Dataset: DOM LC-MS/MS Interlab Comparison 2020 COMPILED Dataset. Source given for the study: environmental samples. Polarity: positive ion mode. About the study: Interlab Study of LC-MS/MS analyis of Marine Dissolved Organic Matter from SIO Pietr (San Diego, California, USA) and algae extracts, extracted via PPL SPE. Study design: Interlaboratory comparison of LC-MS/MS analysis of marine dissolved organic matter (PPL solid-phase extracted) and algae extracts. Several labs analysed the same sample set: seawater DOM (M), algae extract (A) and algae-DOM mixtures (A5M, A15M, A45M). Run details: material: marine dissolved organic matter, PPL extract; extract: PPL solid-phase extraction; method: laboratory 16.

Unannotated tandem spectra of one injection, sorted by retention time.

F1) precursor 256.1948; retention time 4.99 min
69.071 : 0.01
81.071 : 0.03
84.082 : 0.01
93.071 : 0.01
95.087 : 0.03
98.098 : 0.01
100.077 : 0.23
107.087 : 0.01
109.066 : 0.01
123.082 : 0.01
124.078 : 0.02
126.093 : 0.01
136.078 : 0.02
138.093 : 0.01
138.130 : 0.10
150.093 : 0.01
166.125 : 0.01
170.073 : 0.04
178.087 : 0.01
182.084 : 0.06
192.103 : 0.01
196.099 : 0.07
210.115 : 0.04
220.172 : 0.02
224.096 : 0.03
238.111 : 0.03
238.184 : 0.15
256.195 : 1.00

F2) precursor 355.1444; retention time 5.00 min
83.050 : 0.33
109.066 : 0.37
145.103 : 0.35
147.083 : 0.33
159.082 : 0.36
173.099 : 0.36
175.078 : 0.38
177.094 : 0.32
185.099 : 0.35
189.094 : 0.48
203.073 : 0.34
203.110 : 0.46
205.089 : 0.38
213.095 : 0.39
217.088 : 0.47
231.104 : 0.57
245.084 : 0.35
245.120 : 0.48
249.113 : 0.40
259.100 : 0.51
273.117 : 0.45
277.113 : 0.48
291.128 : 0.66
309.140 : 0.36
319.123 : 0.37
323.128 : 0.50
337.139 : 0.70
355.149 : 1.00

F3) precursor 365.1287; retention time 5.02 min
83.050 : 0.18
173.098 : 0.23
185.099 : 0.19
189.093 : 0.18
197.099 : 0.17
201.094 : 0.18
213.094 : 0.22
213.130 : 0.17
215.109 : 0.20
217.088 : 0.19
227.109 : 0.23
231.103 : 0.21
245.119 : 0.18
255.104 : 0.19
259.099 : 0.29
273.117 : 0.28
287.099 : 0.22
301.113 : 0.33
301.149 : 0.21
305.110 : 0.23
305.148 : 0.17
319.125 : 0.33
329.145 : 0.19
333.112 : 0.30
333.149 : 0.45
347.122 : 0.44
347.161 : 0.45
365.132 : 1.00

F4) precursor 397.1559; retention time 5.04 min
86.098 : 0.24
159.083 : 0.25
185.099 : 0.23
187.078 : 0.22
201.094 : 0.31
213.094 : 0.22
215.110 : 0.27
217.089 : 0.27
231.104 : 0.29
241.127 : 0.22
245.120 : 0.29
259.100 : 0.29
273.117 : 0.42
287.100 : 0.27
287.132 : 0.32
291.134 : 0.33
301.112 : 0.29
315.128 : 0.29
319.125 : 0.37
333.142 : 0.64
337.140 : 0.32
347.117 : 0.32
351.113 : 0.22
351.156 : 0.46
361.135 : 0.33
365.140 : 0.53
379.151 : 0.67
397.156 : 1.00

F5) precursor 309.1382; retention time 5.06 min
107.087 : 0.39
119.087 : 0.50
120.083 : 0.43
133.103 : 0.42
135.082 : 0.43
145.103 : 0.48
147.083 : 0.46
159.083 : 0.52
161.098 : 0.54
163.078 : 0.43
173.098 : 0.45
175.078 : 0.63
175.114 : 0.54
177.093 : 0.38
189.093 : 0.73
191.109 : 0.38
203.072 : 0.58
203.109 : 0.74
217.088 : 0.68
217.124 : 0.48
231.106 : 0.42
245.120 : 0.75
263.092 : 0.43
263.134 : 0.59
273.118 : 0.38
277.123 : 1.00
277.159 : 0.53
291.136 : 0.72

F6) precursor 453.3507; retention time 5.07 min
96.082 : 0.08
113.109 : 0.05
114.093 : 0.27
209.168 : 0.28
226.195 : 0.09
227.179 : 0.04
228.163 : 0.09
322.254 : 0.27
339.280 : 0.03
340.263 : 0.05
435.178 : 0.02
435.339 : 0.59
453.350 : 1.00

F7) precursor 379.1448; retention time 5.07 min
109.067 : 0.27
173.099 : 0.27
187.114 : 0.28
199.115 : 0.32
201.093 : 0.29
213.094 : 0.44
215.110 : 0.35
227.110 : 0.43
229.125 : 0.31
241.126 : 0.33
245.083 : 0.27
245.119 : 0.37
255.104 : 0.44
259.098 : 0.36
269.120 : 0.30
271.138 : 0.29
273.118 : 0.53
287.099 : 0.30
287.134 : 0.43
301.115 : 0.47
315.128 : 0.60
319.128 : 0.53
329.113 : 0.30
333.141 : 0.72
347.128 : 0.96
347.166 : 0.32
361.137 : 1.00
361.178 : 0.50

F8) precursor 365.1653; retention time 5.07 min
83.050 : 0.39
171.119 : 0.36
173.099 : 0.40
199.115 : 0.49
201.094 : 0.40
203.109 : 0.39
213.094 : 0.61
215.109 : 0.53
217.087 : 0.38
227.110 : 0.47
231.104 : 0.40
241.089 : 0.43
241.125 : 0.43
245.119 : 0.43
255.105 : 0.48
259.101 : 0.52
259.136 : 0.37
273.118 : 0.56
287.097 : 0.40
291.132 : 0.37
301.113 : 0.71
301.148 : 0.68
305.112 : 0.49
319.124 : 0.78
333.109 : 0.55
333.149 : 1.00
347.121 : 0.92
347.160 : 0.86

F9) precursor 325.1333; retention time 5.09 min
83.051 : 0.33
107.087 : 0.34
119.087 : 0.34
147.083 : 0.33
159.083 : 0.50
161.099 : 0.36
173.098 : 0.47
175.078 : 0.42
177.094 : 0.54
187.078 : 0.35
187.114 : 0.38
189.094 : 0.33
191.109 : 0.42
201.094 : 0.59
205.088 : 0.48
215.110 : 0.47
217.125 : 0.39
219.104 : 0.66
229.089 : 0.39
233.118 : 0.50
243.106 : 0.35
247.098 : 0.50
261.117 : 0.84
265.113 : 0.50
279.128 : 0.68
289.112 : 0.49
293.117 : 0.53
307.128 : 1.00

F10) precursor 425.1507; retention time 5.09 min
83.050 : 0.36
135.082 : 0.24
189.094 : 0.27
213.095 : 0.23
227.111 : 0.25
229.126 : 0.25
231.105 : 0.27
241.090 : 0.28
255.106 : 0.27
257.122 : 0.24
259.101 : 0.25
273.117 : 0.29
301.112 : 0.37
315.129 : 0.36
319.125 : 0.29
329.108 : 0.36
333.140 : 0.29
343.122 : 0.35
347.120 : 0.34
361.134 : 0.56
365.134 : 0.27
379.147 : 0.32
389.130 : 0.28
393.126 : 0.36
393.180 : 0.31
407.138 : 0.61
407.187 : 0.26
425.150 : 1.00

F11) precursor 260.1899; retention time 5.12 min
99.045 : 1.00
201.115 : 0.09
260.191 : 0.22

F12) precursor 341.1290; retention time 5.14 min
88.041 : 0.76
91.059 : 0.67
109.067 : 0.54
119.087 : 0.59
147.083 : 0.47
159.083 : 0.46
161.098 : 0.63
163.078 : 0.51
173.098 : 0.52
175.078 : 0.68
189.094 : 0.80
191.110 : 0.54
203.072 : 0.51
203.109 : 0.68
217.089 : 1.00
221.081 : 0.46
231.105 : 0.65
235.098 : 0.77
245.085 : 0.56
249.112 : 0.49
259.100 : 0.52
263.092 : 0.73
277.112 : 0.72
281.160 : 0.80
295.126 : 0.51
305.106 : 0.63
309.149 : 0.54
323.116 : 0.88

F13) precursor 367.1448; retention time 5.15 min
83.050 : 0.24
159.083 : 0.24
173.099 : 0.25
187.114 : 0.23
189.094 : 0.21
201.094 : 0.25
215.109 : 0.31
217.089 : 0.21
229.089 : 0.27
229.125 : 0.25
233.083 : 0.21
243.105 : 0.39
247.098 : 0.24
257.121 : 0.29
261.115 : 0.31
271.101 : 0.22
275.097 : 0.24
275.130 : 0.31
285.117 : 0.26
289.114 : 0.29
303.128 : 0.49
307.127 : 0.29
317.115 : 0.25
321.140 : 0.40
331.123 : 0.39
335.127 : 0.49
349.135 : 0.64
367.150 : 1.00

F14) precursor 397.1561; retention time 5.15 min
159.083 : 0.22
173.098 : 0.22
175.078 : 0.23
189.094 : 0.23
199.114 : 0.21
201.094 : 0.22
203.110 : 0.19
213.094 : 0.25
215.110 : 0.26
217.089 : 0.19
231.105 : 0.23
245.120 : 0.20
259.100 : 0.26
273.116 : 0.41
287.133 : 0.23
301.112 : 0.34
305.109 : 0.23
315.128 : 0.30
319.125 : 0.29
333.103 : 0.19
333.139 : 0.44
337.139 : 0.24
347.121 : 0.23
351.156 : 0.28
361.134 : 0.37
365.138 : 0.44
379.150 : 0.59
397.158 : 1.00

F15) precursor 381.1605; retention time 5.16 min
185.099 : 0.28
187.114 : 0.29
201.094 : 0.30
213.094 : 0.32
215.110 : 0.40
229.089 : 0.39
229.125 : 0.37
231.104 : 0.32
243.083 : 0.44
243.106 : 0.43
257.084 : 0.27
257.120 : 0.33
271.104 : 0.33
271.134 : 0.35
275.094 : 0.29
289.114 : 0.34
299.132 : 0.37
303.092 : 0.28
303.129 : 0.39
317.108 : 0.41
317.144 : 0.44
335.118 : 0.39
335.155 : 0.34
345.139 : 0.57
349.143 : 0.58
363.107 : 0.35
363.153 : 0.76
381.164 : 1.00

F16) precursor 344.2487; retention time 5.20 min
57.071 : 0.04
58.066 : 0.08
60.082 : 0.08
72.082 : 0.09
81.071 : 0.04
84.082 : 0.06
85.066 : 0.09
86.098 : 0.16
101.025 : 0.14
102.093 : 0.05
123.118 : 0.05
145.052 : 0.13
158.075 : 0.27
159.083 : 0.25
160.091 : 0.06
184.172 : 0.05
185.168 : 0.11
187.099 : 0.06
200.976 : 0.10
202.111 : 0.06
204.082 : 0.12
204.126 : 0.21
213.163 : 0.04
216.972 : 0.04
244.158 : 0.90
270.174 : 0.16
284.999 : 0.29
344.248 : 1.00

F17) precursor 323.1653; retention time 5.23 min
84.046 : 0.21
120.083 : 1.00
121.067 : 0.08
144.068 : 0.08
145.103 : 0.05
157.104 : 0.05
161.098 : 0.06
163.078 : 0.09
173.099 : 0.06
175.078 : 0.05
180.105 : 0.61
189.094 : 0.07
203.110 : 0.07
217.089 : 0.09
217.124 : 0.05
231.103 : 0.07
245.083 : 0.05
246.116 : 0.07
259.098 : 0.05
259.136 : 0.05
263.098 : 0.05
263.142 : 0.07
277.113 : 0.09
291.138 : 0.09
305.109 : 0.06
305.149 : 0.06
306.138 : 0.09
323.164 : 0.23

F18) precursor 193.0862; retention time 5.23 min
59.050 : 0.15
91.056 : 0.10
93.071 : 0.10
95.051 : 0.07
100.041 : 0.08
105.071 : 0.26
107.087 : 0.09
109.066 : 0.09
119.051 : 0.14
119.087 : 0.22
121.103 : 0.09
123.082 : 0.11
133.067 : 0.24
133.103 : 0.19
135.083 : 0.08
137.062 : 0.07
147.046 : 0.14
147.083 : 0.22
147.119 : 0.17
148.078 : 0.07
151.078 : 0.14
161.062 : 0.08
165.058 : 0.07
165.093 : 0.14
175.061 : 0.11
175.078 : 0.11
175.114 : 0.09
193.087 : 1.00

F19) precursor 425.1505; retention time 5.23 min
201.095 : 0.26
215.110 : 0.28
229.126 : 0.24
231.105 : 0.24
241.089 : 0.29
255.105 : 0.29
257.121 : 0.26
259.099 : 0.28
269.121 : 0.39
273.117 : 0.44
287.101 : 0.28
287.133 : 0.26
301.112 : 0.39
315.128 : 0.40
319.123 : 0.35
329.109 : 0.28
333.106 : 0.25
343.122 : 0.34
347.121 : 0.44
361.134 : 0.42
365.131 : 0.32
375.111 : 0.37
379.146 : 0.38
393.127 : 0.47
393.171 : 0.25
407.139 : 0.61
407.186 : 0.43
425.145 : 1.00

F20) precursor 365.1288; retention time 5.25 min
157.103 : 0.20
171.119 : 0.19
173.098 : 0.20
187.114 : 0.20
189.093 : 0.21
201.093 : 0.23
213.095 : 0.24
227.110 : 0.25
231.104 : 0.26
241.125 : 0.25
245.120 : 0.28
255.106 : 0.28
259.099 : 0.27
273.118 : 0.32
287.102 : 0.20
287.134 : 0.20
301.112 : 0.30
301.148 : 0.28
305.107 : 0.21
319.123 : 0.39
319.161 : 0.25
321.185 : 0.19
329.144 : 0.26
333.108 : 0.24
333.148 : 0.42
347.120 : 0.43
347.158 : 0.43
365.130 : 1.00

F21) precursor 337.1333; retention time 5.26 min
109.066 : 0.35
157.104 : 0.38
159.083 : 0.35
161.099 : 0.36
171.119 : 0.37
173.099 : 0.62
175.078 : 0.39
185.099 : 0.40
187.115 : 0.40
189.093 : 0.50
203.109 : 0.61
213.094 : 0.56
217.088 : 0.55
217.124 : 0.37
227.110 : 0.45
231.103 : 0.71
245.119 : 0.64
249.113 : 0.36
259.099 : 0.58
273.117 : 0.81
277.117 : 0.57
291.129 : 0.81
301.116 : 0.38
301.143 : 0.36
305.116 : 0.72
305.153 : 0.41
319.127 : 1.00
319.164 : 0.49

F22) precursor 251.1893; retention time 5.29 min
57.035 : 0.10
59.050 : 1.00
105.072 : 0.04
107.087 : 0.05
117.093 : 0.12
119.087 : 0.06
121.067 : 0.04
121.103 : 0.05
131.087 : 0.04
133.103 : 0.04
135.082 : 0.06
145.103 : 0.05
147.083 : 0.04
149.062 : 0.05
149.098 : 0.05
159.083 : 0.05
159.119 : 0.04
163.078 : 0.08
163.114 : 0.05
173.098 : 0.05
177.057 : 0.04
177.093 : 0.08
191.072 : 0.10
191.109 : 0.09
205.089 : 0.09
205.125 : 0.09
219.080 : 0.07
233.122 : 0.06

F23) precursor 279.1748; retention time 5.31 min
55.055 : 0.07
72.082 : 1.00
119.087 : 0.05
120.083 : 0.87
121.067 : 0.04
131.087 : 0.04
132.104 : 0.07
135.083 : 0.04
145.067 : 0.04
145.104 : 0.06
159.083 : 0.06
163.078 : 0.08
173.099 : 0.10
177.093 : 0.06
180.105 : 0.92
187.077 : 0.04
187.114 : 0.05
191.073 : 0.04
191.109 : 0.07
201.094 : 0.07
205.088 : 0.05
205.125 : 0.06
215.109 : 0.07
219.102 : 0.09
233.083 : 0.04
233.119 : 0.11
261.118 : 0.08
279.173 : 0.14

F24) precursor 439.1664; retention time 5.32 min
83.051 : 0.12
95.051 : 0.13
109.067 : 0.12
111.046 : 0.13
137.062 : 0.12
229.090 : 0.13
243.105 : 0.14
255.106 : 0.13
257.121 : 0.15
269.121 : 0.17
271.101 : 0.13
273.117 : 0.17
283.101 : 0.13
287.096 : 0.13
297.116 : 0.13
301.113 : 0.13
315.129 : 0.17
329.108 : 0.14
343.123 : 0.16
357.139 : 0.14
361.135 : 0.21
375.154 : 0.25
389.135 : 0.18
393.171 : 0.16
403.145 : 0.20
407.149 : 0.24
421.159 : 0.28
439.166 : 1.00

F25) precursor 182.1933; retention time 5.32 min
55.055 : 0.03
83.087 : 0.11
100.114 : 0.17
108.046 : 0.01
122.062 : 0.01
122.070 : 0.01
124.078 : 0.05
136.077 : 0.01
136.086 : 0.01
150.057 : 0.01
154.088 : 0.01
155.977 : 0.01
164.071 : 0.01
164.109 : 0.03
182.193 : 1.00

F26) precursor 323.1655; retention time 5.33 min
84.046 : 0.27
120.083 : 1.00
121.067 : 0.13
145.103 : 0.13
163.078 : 0.13
173.099 : 0.12
175.078 : 0.11
175.114 : 0.11
180.105 : 0.68
189.094 : 0.18
201.094 : 0.10
203.109 : 0.17
217.089 : 0.18
217.124 : 0.11
231.105 : 0.15
245.083 : 0.14
249.090 : 0.17
259.099 : 0.13
259.137 : 0.14
263.092 : 0.12
277.113 : 0.16
277.149 : 0.11
287.132 : 0.11
291.100 : 0.11
291.138 : 0.22
305.112 : 0.18
305.150 : 0.23
323.163 : 0.50

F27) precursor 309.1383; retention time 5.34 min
83.050 : 0.48
105.071 : 0.48
119.087 : 0.60
124.078 : 0.54
133.103 : 0.51
135.083 : 0.47
145.103 : 0.56
147.083 : 0.67
157.103 : 0.59
159.083 : 0.52
161.098 : 0.76
173.099 : 0.57
175.078 : 0.68
175.114 : 0.68
177.093 : 0.48
189.093 : 0.88
203.073 : 0.69
203.109 : 0.88
217.087 : 0.69
217.124 : 0.74
231.103 : 0.71
245.120 : 0.90
249.118 : 0.50
263.093 : 0.50
263.130 : 0.80
273.117 : 0.51
277.122 : 0.96
291.129 : 1.00

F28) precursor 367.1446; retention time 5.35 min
145.103 : 0.19
159.083 : 0.21
173.098 : 0.25
177.093 : 0.20
185.098 : 0.20
189.094 : 0.27
201.094 : 0.27
215.110 : 0.30
229.089 : 0.21
229.125 : 0.19
243.105 : 0.30
247.099 : 0.19
257.120 : 0.24
261.117 : 0.25
271.101 : 0.24
275.133 : 0.31
285.117 : 0.22
289.112 : 0.36
303.128 : 0.44
307.125 : 0.24
317.111 : 0.20
321.139 : 0.33
331.123 : 0.31
335.127 : 0.52
335.166 : 0.21
349.136 : 0.47
349.180 : 0.21
367.148 : 1.00

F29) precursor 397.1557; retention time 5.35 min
83.050 : 0.29
159.083 : 0.27
173.098 : 0.26
175.078 : 0.22
177.094 : 0.24
187.114 : 0.22
199.114 : 0.22
201.095 : 0.26
203.110 : 0.29
215.110 : 0.23
227.111 : 0.26
231.105 : 0.27
245.120 : 0.28
255.105 : 0.23
259.100 : 0.36
273.116 : 0.41
291.124 : 0.23
301.112 : 0.33
315.127 : 0.34
319.124 : 0.43
333.138 : 0.44
337.139 : 0.27
347.123 : 0.36
351.153 : 0.33
361.133 : 0.49
365.139 : 0.79
379.148 : 0.43
397.155 : 1.00

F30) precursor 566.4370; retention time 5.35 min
96.082 : 0.08
113.109 : 0.04
114.093 : 0.33
208.184 : 0.01
209.168 : 0.25
210.152 : 0.02
226.195 : 0.08
227.179 : 0.03
228.163 : 0.12
321.270 : 0.02
322.253 : 0.20
339.280 : 0.07
340.264 : 0.02
341.249 : 0.04
434.356 : 0.02
435.339 : 0.16
452.365 : 0.02
453.350 : 0.05
548.425 : 0.39
566.436 : 1.00
